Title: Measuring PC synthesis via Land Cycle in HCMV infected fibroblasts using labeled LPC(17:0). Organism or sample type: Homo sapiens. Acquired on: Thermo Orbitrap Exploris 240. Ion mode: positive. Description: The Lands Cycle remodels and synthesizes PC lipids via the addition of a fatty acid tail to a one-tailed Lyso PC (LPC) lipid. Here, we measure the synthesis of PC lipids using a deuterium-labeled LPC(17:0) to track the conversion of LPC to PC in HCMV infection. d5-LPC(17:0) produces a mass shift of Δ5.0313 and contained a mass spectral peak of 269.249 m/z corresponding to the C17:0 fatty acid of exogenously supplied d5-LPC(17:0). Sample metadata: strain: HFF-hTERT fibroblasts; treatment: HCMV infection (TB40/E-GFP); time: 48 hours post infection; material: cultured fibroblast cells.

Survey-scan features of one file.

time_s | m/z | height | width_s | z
704 | 455.1677 | 3.0e4 | 6 | -
704 | 596.3583 | 2.7e4 | 17 | -
704 | 371.3064 | 2.7e4 | 9 | -
704 | 410.1653 | 2.6e4 | 6 | -
704 | 801.6935 | 3.7e4 | 3 | -
704 | 945.7129 | 3.3e4 | 6 | -
704 | 661.6168 | 3.3e4 | 11 | -
705 | 526.4312 | 4.4e4 | 20 | -
705 | 472.4360 | 3.3e4 | 28 | -
705 | 372.3471 | 2.8e4 | 8 | -
705 | 689.1995 | 2.7e4 | 15 | -
706 | 468.3895 | 2.4e4 | 6 | -
706 | 630.5576 | 3.6e4 | 23 | -
706 | 438.2755 | 3.3e4 | 55 | -
706 | 276.1958 | 3.2e4 | 13 | -
706 | 593.4660 | 2.8e4 | 50 | -
707 | 1048.8325 | 4.5e4 | 15 | 1
707 | 900.8357 | 4.3e4 | 8 | -
707 | 443.1848 | 4.1e4 | 11 | -
707 | 674.6305 | 3.0e4 | 4 | -
707 | 820.7393 | 2.7e4 | 4 | -
708 | 420.2188 | 4.2e4 | 25 | -
708 | 535.1524 | 3.3e4 | 43 | -
708 | 878.8161 | 3.0e4 | 9 | -
708 | 614.4844 | 2.6e4 | 11 | -
709 | 756.6980 | 4.3e4 | 3 | -
709 | 445.1199 | 3.8e4 | 10 | -
709 | 836.2376 | 3.5e4 | 26 | -
709 | 661.4925 | 3.1e4 | 21 | -
709 | 288.2897 | 2.8e4 | 14 | -
709 | 892.8317 | 5.7e4 | 10 | 1
709 | 550.2171 | 4.8e4 | 22 | -
709 | 864.8013 | 4.5e4 | 8 | 1
709 | 860.7703 | 4.0e4 | 12 | -
709 | 536.3372 | 3.5e4 | 20 | -
709 | 427.3690 | 2.6e4 | 4 | -
710 | 912.8014 | 6.1e4 | 4 | 1
710 | 731.6156 | 3.5e4 | 11 | -
710 | 540.4466 | 2.5e4 | 9 | -
711 | 965.7427 | 4.6e4 | 16 | -
711 | 399.3376 | 3.8e4 | 29 | -
711 | 496.4205 | 3.4e4 | 9 | -
711 | 302.3054 | 3.4e4 | 26 | -
711 | 627.2351 | 2.9e4 | 8 | -
711 | 971.7292 | 5.6e4 | 9 | 1
711 | 969.6937 | 4.2e4 | 6 | 1
711 | 498.3851 | 3.3e4 | 35 | -
711 | 689.1988 | 3.2e4 | 13 | -
711 | 394.3465 | 2.7e4 | 24 | -
711 | 532.4653 | 2.6e4 | 6 | -
712 | 772.2732 | 5.4e4 | 3 | -
712 | 371.1012 | 4.7e4 | 20 | -
712 | 532.2751 | 3.3e4 | 35 | -
712 | 658.4101 | 3.6e4 | 85 | -
712 | 219.0390 | 3.1e4 | 5 | -
712 | 465.3769 | 2.6e4 | 13 | -
712 | 541.4472 | 2.4e4 | 4 | -
712 | 607.4336 | 2.4e4 | 6 | -
713 | 948.8357 | 5.5e4 | 8 | 1
713 | 681.4838 | 4.4e4 | 11 | -
713 | 701.2533 | 4.2e4 | 39 | -
713 | 472.4359 | 3.6e4 | 13 | -
713 | 454.2279 | 3.1e4 | 18 | -
713 | 396.2286 | 3.0e4 | 25 | -
713 | 438.3787 | 2.8e4 | 7 | -
714 | 449.2727 | 3.0e4 | 4 | -
714 | 631.4826 | 2.7e4 | 3 | -
714 | 887.7891 | 3.8e4 | 9 | -
714 | 382.3164 | 3.1e4 | 13 | -
714 | 579.2720 | 2.9e4 | 25 | -
714 | 512.4156 | 2.7e4 | 9 | -
714 | 485.3876 | 2.5e4 | 6 | -
715 | 902.8159 | 3.8e4 | 11 | -
715 | 756.6986 | 2.9e4 | 6 | -
715 | 690.4996 | 2.7e4 | 9 | -
716 | 665.5690 | 3.1e4 | 18 | -
716 | 288.2897 | 2.5e4 | 6 | -
716 | 465.2676 | 4.2e4 | 43 | -
716 | 480.3228 | 3.7e4 | 11 | -
716 | 455.1676 | 3.5e4 | 5 | -
716 | 924.8004 | 2.9e4 | 8 | -
716 | 428.2796 | 2.4e4 | 6 | -
717 | 869.6991 | 4.7e4 | 6 | 1
717 | 905.8360 | 4.5e4 | 10 | -
717 | 660.5926 | 3.5e4 | 11 | -
717 | 596.3580 | 3.4e4 | 9 | -
717 | 659.4475 | 2.4e4 | 7 | -
717 | 372.3474 | 2.4e4 | 8 | -
718 | 773.2747 | 2.9e4 | 6 | -
718 | 359.0285 | 2.5e4 | 4 | -
718 | 217.1070 | 3.0e4 | 23 | -
719 | 429.2401 | 2.6e4 | 8 | -
720 | 341.3051 | 3.0e4 | 21 | -
720 | 661.4924 | 2.9e4 | 9 | -
721 | 279.2487 | 2.5e4 | 4 | -
721 | 593.4657 | 2.5e4 | 8 | -
721 | 330.3365 | 2.5e4 | 9 | -
721 | 744.7078 | 2.4e4 | 10 | -
722 | 938.8164 | 4.4e4 | 6 | -
722 | 769.6744 | 3.8e4 | 32 | -
